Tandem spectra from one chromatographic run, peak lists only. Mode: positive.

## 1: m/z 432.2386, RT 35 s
132.1022, 9%
170.0497, 12%
188.0612, 21%
189.0427, 9%
206.0709, 27%
224.0806, 31%
301.1455, 28%
319.1550, 100%
320.1606, 16%
337.1657, 34%

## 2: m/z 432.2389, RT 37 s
160.0660, 10%
170.0494, 13%
188.0605, 25%
206.0711, 31%
207.0560, 8%
224.0808, 41%
301.1435, 22%
319.1544, 100%
320.1562, 20%
337.1641, 31%

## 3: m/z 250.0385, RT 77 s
84.9609, 12%
136.0630, 72%
137.0462, 100%
176.0404, 24%
178.0553, 16%
194.0491, 12%
196.0672, 11%
208.0276, 9%
222.0445, 14%
234.9530, 41%

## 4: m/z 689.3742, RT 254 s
86.0980, 44%
120.0819, 54%
136.0764, 47%
156.0759, 37%
159.1129, 69%
187.1097, 47%
201.1231, 41%
215.1393, 37%
253.1295, 100%
302.1335, 67%

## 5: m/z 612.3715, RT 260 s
86.0978, 56%
120.0820, 55%
157.1338, 100%
185.1278, 41%
227.1014, 22%
242.1515, 67%
270.1831, 25%
318.1799, 29%
327.2421, 22%
340.1882, 25%

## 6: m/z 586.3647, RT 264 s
70.0671, 9%
86.0974, 20%
199.1810, 35%
200.1856, 5%
227.1754, 41%
228.1796, 5%
229.1556, 6%
247.1116, 100%
248.1149, 12%
360.1953, 5%

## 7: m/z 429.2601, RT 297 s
110.0735, 7%
135.1175, 7%
145.1018, 8%
146.0273, 10%
211.1470, 9%
270.1982, 7%
354.2503, 8%
395.2982, 9%
427.2608, 12%
429.2622, 100%

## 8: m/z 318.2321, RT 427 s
83.0834, 53%
84.9615, 52%
105.0711, 51%
107.0887, 78%
109.1000, 78%
123.0824, 49%
131.0015, 68%
133.1017, 68%
135.1152, 100%
167.0249, 50%

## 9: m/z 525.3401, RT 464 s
271.1553, 2%
379.2495, 2%
467.3537, 3%
481.3625, 11%
482.3663, 7%
525.3410, 100%

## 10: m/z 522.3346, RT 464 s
379.2499, 27%
479.3477, 16%
481.3633, 100%
482.3694, 36%

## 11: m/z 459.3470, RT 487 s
137.0975, 3%
149.0989, 8%
162.0241, 10%
165.0908, 26%
166.0961, 7%
177.0927, 5%
319.1930, 4%
337.2048, 6%
441.3373, 4%
457.3507, 100%

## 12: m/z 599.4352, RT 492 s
95.0862, 1%
279.2327, 3%
319.1950, 36%
320.1988, 6%
321.1961, 2%
337.2050, 100%
338.2091, 19%
339.2112, 2%
355.2149, 9%
356.2181, 1%

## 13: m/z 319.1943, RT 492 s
110.9725, 9%
128.9861, 10%
257.1062, 8%
319.1944, 100%

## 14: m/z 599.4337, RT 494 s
279.2352, 4%
319.1949, 39%
320.2004, 9%
337.2050, 100%
338.2069, 22%
339.2027, 2%
355.2136, 9%

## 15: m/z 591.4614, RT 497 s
293.2079, 13%
294.2104, 2%
321.2376, 10%
322.2467, 2%
575.5225, 2%
589.4342, 2%
591.4587, 100%

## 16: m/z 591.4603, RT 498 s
293.2092, 12%
294.2110, 3%
321.2404, 13%
322.2449, 3%
533.2530, 10%
534.2636, 3%
589.4292, 3%
591.4589, 100%

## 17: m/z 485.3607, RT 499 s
482.3657, 3%
485.3587, 100%

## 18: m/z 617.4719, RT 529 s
337.2364, 17%
393.9735, 12%
413.9736, 10%
415.9701, 8%
455.9864, 11%
475.9945, 15%
477.9897, 26%
540.0079, 75%
558.0167, 31%
617.4764, 100%

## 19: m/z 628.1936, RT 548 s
223.0639, 58%
225.0430, 27%
281.0502, 17%
285.0098, 40%
299.0624, 51%
355.0703, 100%
356.0703, 34%
357.0693, 20%
359.0284, 24%
371.1019, 22%

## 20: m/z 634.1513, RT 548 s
224.0631, 9%
225.0574, 9%
285.0076, 11%
301.0569, 14%
355.0751, 9%
356.0695, 12%
357.0678, 24%
358.0713, 19%
631.4431, 8%
634.1504, 100%

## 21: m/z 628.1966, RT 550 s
223.0632, 53%
225.0431, 20%
285.0110, 29%
299.0590, 38%
300.0599, 15%
355.0710, 100%
356.0709, 30%
357.0683, 19%
359.0285, 16%
371.1020, 25%

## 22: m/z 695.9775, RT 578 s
87.0443, 100%
226.9537, 64%

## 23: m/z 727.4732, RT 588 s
81.0323, 3%
87.0445, 7%
704.4689, 5%
724.8245, 6%
725.1495, 3%
725.4843, 9%
725.8286, 9%
727.4766, 100%

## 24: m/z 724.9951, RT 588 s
87.0443, 100%
117.0911, 22%
203.1278, 44%
261.1706, 29%
341.1906, 21%

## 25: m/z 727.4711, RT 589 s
87.0449, 19%
203.1305, 5%
704.9731, 5%
724.8286, 5%
725.1478, 11%
725.4913, 14%
725.8219, 14%
727.4746, 100%

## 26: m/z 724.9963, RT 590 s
87.0454, 100%
200.1234, 34%
203.1249, 39%
467.3102, 31%
704.4820, 41%

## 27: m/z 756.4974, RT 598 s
87.0449, 13%
99.0801, 4%
733.9971, 6%
754.5139, 4%
756.4941, 100%

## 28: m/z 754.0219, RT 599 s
87.0440, 100%
200.1206, 35%
261.1712, 36%
752.1554, 40%

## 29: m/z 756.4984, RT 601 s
87.0451, 16%
261.1717, 3%
359.2055, 3%
756.4933, 100%

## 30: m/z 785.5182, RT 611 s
87.0447, 12%
203.1268, 4%
218.9238, 3%
313.2044, 3%
783.5355, 8%
783.8746, 11%
785.5174, 100%

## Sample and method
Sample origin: Mus musculus
Instrument: maXis
Study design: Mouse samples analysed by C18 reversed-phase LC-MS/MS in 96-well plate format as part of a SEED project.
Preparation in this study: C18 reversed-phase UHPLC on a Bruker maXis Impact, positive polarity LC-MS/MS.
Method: C18 reversed-phase UHPLC, positive mode, maXis Impact
Data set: SEED - select analysis files
Accession: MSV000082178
